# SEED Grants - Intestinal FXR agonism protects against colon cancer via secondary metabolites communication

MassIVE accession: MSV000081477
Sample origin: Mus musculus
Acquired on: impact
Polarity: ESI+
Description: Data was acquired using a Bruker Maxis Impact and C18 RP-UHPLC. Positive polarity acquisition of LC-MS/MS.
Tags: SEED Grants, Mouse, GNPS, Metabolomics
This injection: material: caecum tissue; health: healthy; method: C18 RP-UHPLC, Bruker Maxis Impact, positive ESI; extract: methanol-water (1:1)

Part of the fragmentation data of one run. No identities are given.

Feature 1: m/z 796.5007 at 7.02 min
strong (> 10 %)	197.1178	198.1216	470.2527
weak (≤ 10 %)	183.1026	196.1117	471.2590

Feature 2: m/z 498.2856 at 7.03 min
strong (> 10 %)	197.1178	211.1335	212.1375	498.2854
weak (≤ 10 %)	198.1213	210.1267

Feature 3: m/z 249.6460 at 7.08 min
strong (> 10 %)	197.1177	198.1213	211.1333
weak (≤ 10 %)	146.0610	177.0793	182.0941	196.1110	212.1407

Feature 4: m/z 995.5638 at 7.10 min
strong (> 10 %)	211.1334	212.1365	498.2847	499.2876
weak (≤ 10 %)	210.1272	497.2803	500.2911

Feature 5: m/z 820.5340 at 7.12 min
strong (> 10 %)	211.1325	498.2858	499.2925	519.2576	520.2660	521.2698
weak (≤ 10 %)	210.1284	212.1374	497.2787	501.3618	519.3656	522.2710	538.2858	806.5204

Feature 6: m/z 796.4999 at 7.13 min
strong (> 10 %)	196.1134	197.1175	198.1198
weak (≤ 10 %)	473.3260	484.2719	485.2719	491.3397	509.3439	760.4774

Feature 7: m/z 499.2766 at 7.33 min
strong (> 10 %)	197.1172	210.1278	211.1347	212.1372
weak (≤ 10 %)	183.1039	195.1022	196.1089	197.1510

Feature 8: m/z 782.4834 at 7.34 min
strong (> 10 %)	183.1024	184.1059	197.1187	552.3312
weak (≤ 10 %)	182.0966	196.1120	198.1186	553.3391	626.3360	782.4925

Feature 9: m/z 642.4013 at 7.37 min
strong (> 10 %)	211.1334	212.1352	333.2399	334.2405	343.2225
weak (≤ 10 %)	107.0869	147.1178	189.1120	197.1132	210.1246	277.2126	640.4512

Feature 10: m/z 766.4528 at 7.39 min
strong (> 10 %)	183.1027	197.1168	207.1013	209.1180	210.1225	291.1990	309.2078	361.2008	367.2132	379.2126	493.3182	495.3344	564.3292	582.3365

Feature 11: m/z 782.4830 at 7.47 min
strong (> 10 %)	183.1021	184.1066	197.1170
weak (≤ 10 %)	182.0954	209.1192	211.1328	377.2322	379.2140	468.2431	477.3275	493.3188	761.4442

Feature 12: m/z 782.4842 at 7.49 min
strong (> 10 %)	183.1023	184.1057	197.1188
weak (≤ 10 %)	173.1166	182.0956	189.1127	459.3109	468.2337	469.2395	477.3219	493.3163	495.3309

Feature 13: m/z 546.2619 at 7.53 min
strong (> 10 %)	197.1177	211.1335	212.1356	362.7062	496.2710	514.2800
weak (≤ 10 %)	196.1107	198.1210	210.1270	363.2087	363.7106	442.2606	497.2712	515.2851

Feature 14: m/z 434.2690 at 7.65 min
strong (> 10 %)	151.0776	172.0378	380.2403	434.2671
weak (≤ 10 %)	104.0511	117.9782	120.0914	133.0283	152.0787	203.1773	211.1343	225.1688	327.1274	339.1695

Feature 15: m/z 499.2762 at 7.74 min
strong (> 10 %)	197.1172	210.1288	211.1334	212.1370	482.2555
weak (≤ 10 %)	196.1149	198.1252	362.7115	483.2582	497.3617

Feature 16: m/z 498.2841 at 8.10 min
strong (> 10 %)	197.1189	198.1197	211.1332	212.1362	498.2796
weak (≤ 10 %)	196.1112	210.1255	211.0993	277.1719	304.8227	342.9663	366.1850	469.2919	496.2729

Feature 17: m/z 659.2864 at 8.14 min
strong (> 10 %)	659.2903
weak (≤ 10 %)	162.9058	188.9899	211.1332	225.0809	289.0820	335.2430	349.1460	352.2780	401.2914	523.3083	583.3856	642.3075	657.4355

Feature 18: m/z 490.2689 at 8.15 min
strong (> 10 %)	197.1183	210.1255	211.1330	212.1367	346.6924	482.2519
weak (≤ 10 %)	198.1202	346.1845	347.1964	353.6987	398.1622	481.2489	483.2556	484.2661

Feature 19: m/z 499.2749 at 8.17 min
strong (> 10 %)	183.1045	197.1192	211.1331	212.1378
weak (≤ 10 %)	116.9663	155.8600	182.0944	184.1073	195.1053	198.1190	210.1308	269.0879	277.1811	399.7034

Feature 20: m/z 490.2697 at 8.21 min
strong (> 10 %)	211.1339	212.1358	353.7023	436.2526
weak (≤ 10 %)	197.1192	210.1264	221.1180	354.2035	412.1770

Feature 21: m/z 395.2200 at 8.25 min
strong (> 10 %)	116.9827	131.0016	148.9625	156.9776	167.0359	170.9945	173.0120	174.9902	176.9846	177.0034	185.0075	189.0064	190.9999	203.0189

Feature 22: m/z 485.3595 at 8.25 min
strong (> 10 %)	197.1201	485.3588
weak (≤ 10 %)	89.0861	161.1296	183.1018	187.0388	211.1343	226.9557	333.2004	366.1968	367.7134	406.2147	455.3346	483.3193

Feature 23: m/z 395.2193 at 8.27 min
strong (> 10 %)	148.9638	158.9952	161.0113	170.9958	172.9908	173.0110	174.9894	176.9850	177.0045	189.0049	191.0207	199.0264	203.0215	367.2008

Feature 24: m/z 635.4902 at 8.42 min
strong (> 10 %)	259.2055	353.2265	633.4576	635.4827
weak (≤ 10 %)	156.0465	231.8817	277.2179	320.1949	321.2226	351.2072	427.7408	448.3447	478.6517	580.4883

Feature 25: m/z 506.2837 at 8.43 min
strong (> 10 %)	197.1176	210.1256	211.1333	212.1373	496.2723
weak (≤ 10 %)	196.1096	198.1222	497.2757

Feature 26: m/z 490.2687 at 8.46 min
strong (> 10 %)	197.1176	198.1196	211.1348	212.1345	346.6913	347.1953	482.2527	483.2546	484.2578
weak (≤ 10 %)	210.1373	240.1284	288.1510	398.1637	488.3274

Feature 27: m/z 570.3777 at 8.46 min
strong (> 10 %)	197.1182	211.1328	212.1386	570.3766
weak (≤ 10 %)	198.1186	210.1260	556.3633

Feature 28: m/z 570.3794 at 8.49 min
strong (> 10 %)	197.1175	211.1334	212.1358	570.3792
weak (≤ 10 %)	196.1109	198.1201	210.1270

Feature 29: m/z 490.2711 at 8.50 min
strong (> 10 %)	196.1138	197.1177	198.1216	211.1334	212.1354	482.2556
weak (≤ 10 %)	195.1029	199.1278	288.1532	346.7038	483.2557

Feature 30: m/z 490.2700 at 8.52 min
strong (> 10 %)	196.1079	197.1175	198.1217	211.1345	212.1409	482.2550
weak (≤ 10 %)	195.1069	210.1263	225.1613	288.1547	394.7407	422.2336	481.2593	483.2557

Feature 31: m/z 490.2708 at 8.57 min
strong (> 10 %)	197.1181	198.1200
weak (≤ 10 %)	195.1032	196.1101	436.2549	437.2591

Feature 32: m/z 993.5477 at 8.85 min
strong (> 10 %)	211.1329	212.1357	706.3954	707.4023
weak (≤ 10 %)	210.1273	705.3807	708.3983

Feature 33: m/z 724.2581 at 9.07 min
strong (> 10 %)	683.2313	684.2361	685.2309	686.2331

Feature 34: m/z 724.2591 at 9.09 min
strong (> 10 %)	667.2101	683.2330	684.2351	685.2250
weak (≤ 10 %)	141.0703	184.0676	219.2155	245.8972	246.9612	313.2725	548.7441	668.2039	686.2318	703.2263

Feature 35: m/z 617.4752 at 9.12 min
strong (> 10 %)	291.9358	335.2218	540.0118	615.4617	617.4754
weak (≤ 10 %)	125.9900	189.9704	287.9508	317.2108	330.0237	331.9472	333.9507	477.9975	558.0149

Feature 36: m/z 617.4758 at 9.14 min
strong (> 10 %)	335.2178	540.0048	617.4763
weak (≤ 10 %)	189.0122	211.1326	317.2136	331.9443	393.9645	413.9756	456.0018	457.9911	477.9877	558.0198	615.4587

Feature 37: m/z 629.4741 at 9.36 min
strong (> 10 %)	349.2341	629.4767
weak (≤ 10 %)	186.8882	211.1426	225.0449	299.0539	321.0602	342.0103	350.2503	351.2384	355.0657	356.0617	579.6841	627.4881

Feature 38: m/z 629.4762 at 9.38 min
strong (> 10 %)	349.2343	350.2352	629.4724
weak (≤ 10 %)	113.0584	134.9967	169.0612	195.1005	225.0520	285.0088	315.9286	337.0952	349.4048	367.1228	430.2880

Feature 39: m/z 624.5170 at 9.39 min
strong (> 10 %)	540.0060	622.0295
weak (≤ 10 %)	393.9719	475.9939	477.9901	558.0167

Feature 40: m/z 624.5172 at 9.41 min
strong (> 10 %)	540.0061	622.0292
weak (≤ 10 %)	393.9706	475.9924	477.9904	558.0171

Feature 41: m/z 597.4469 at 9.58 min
strong (> 10 %)	597.4521
weak (≤ 10 %)	95.0526	109.1016	111.0477	111.0851	119.0858	130.0998	133.1014	147.1198	151.1325	173.1499	245.2263	301.2133	578.5920

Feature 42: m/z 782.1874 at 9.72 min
strong (> 10 %)	226.0440	283.0481	285.0185	300.0629	302.0567	355.0667	356.0648	357.0669	373.0950	374.0942	375.0925	431.0844	447.1126	782.1873

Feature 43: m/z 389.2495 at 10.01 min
strong (> 10 %)	387.2293	387.2716	389.2478
weak (≤ 10 %)	80.9522	117.9581	164.0657	164.9232	184.8947	185.1284	188.8966	203.8685	269.9542

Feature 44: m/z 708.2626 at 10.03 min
strong (> 10 %)	651.2010	667.2357	668.2434	669.2331	670.2378	685.2447
weak (≤ 10 %)	315.0552	433.1230	652.2022	653.2023	667.7359	668.7276	671.2249	687.2435

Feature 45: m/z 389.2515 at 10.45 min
strong (> 10 %)	184.8908	387.2314	387.2724	389.2509
weak (≤ 10 %)	123.0441	125.0896	162.9931	191.1612	197.1035	225.0441	229.1315	268.2643	288.1761	312.1987

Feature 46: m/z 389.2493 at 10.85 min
strong (> 10 %)	387.2359	389.2501
weak (≤ 10 %)	93.0731	104.9937	140.9041	149.0144	176.1110	333.2406	355.1469	371.1806

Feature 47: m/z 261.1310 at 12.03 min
strong (> 10 %)	133.0628	206.1128	261.1288
weak (≤ 10 %)	91.0547	122.0596	139.1037	150.0668	154.0706	164.1084	184.1029	190.0925	202.0952	203.1352	259.1110

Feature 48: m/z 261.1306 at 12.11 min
strong (> 10 %)	206.1149	261.1312
weak (≤ 10 %)	121.0761	122.0591	122.0829	139.0798	161.0962	188.1137	189.0889	191.0825	201.1144	201.1391	204.1560	220.1650

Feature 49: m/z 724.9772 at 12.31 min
strong (> 10 %)	582.0146	602.0244	681.9596	683.9531	701.9622	702.9611	703.9597	711.9535
weak (≤ 10 %)	601.9227	663.9645	684.9638	685.9451	704.9531	713.9572

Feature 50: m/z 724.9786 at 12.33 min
strong (> 10 %)	582.0164	681.9501	683.9493	701.9600	702.9666	703.9584	711.9550
weak (≤ 10 %)	602.0285	637.9567	663.9576	685.9434	712.9579	713.9671	724.9813

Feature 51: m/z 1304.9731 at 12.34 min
strong (> 10 %)	683.9476	701.9602	702.9622	703.9604	711.9578	1304.9736
weak (≤ 10 %)	681.9565	684.9561	685.9485	704.9627	713.9496

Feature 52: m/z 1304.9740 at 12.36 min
strong (> 10 %)	683.9517	701.9634	702.9620	703.9576	711.9615	1304.9771
weak (≤ 10 %)	684.9563	685.9519	704.9567	713.9600
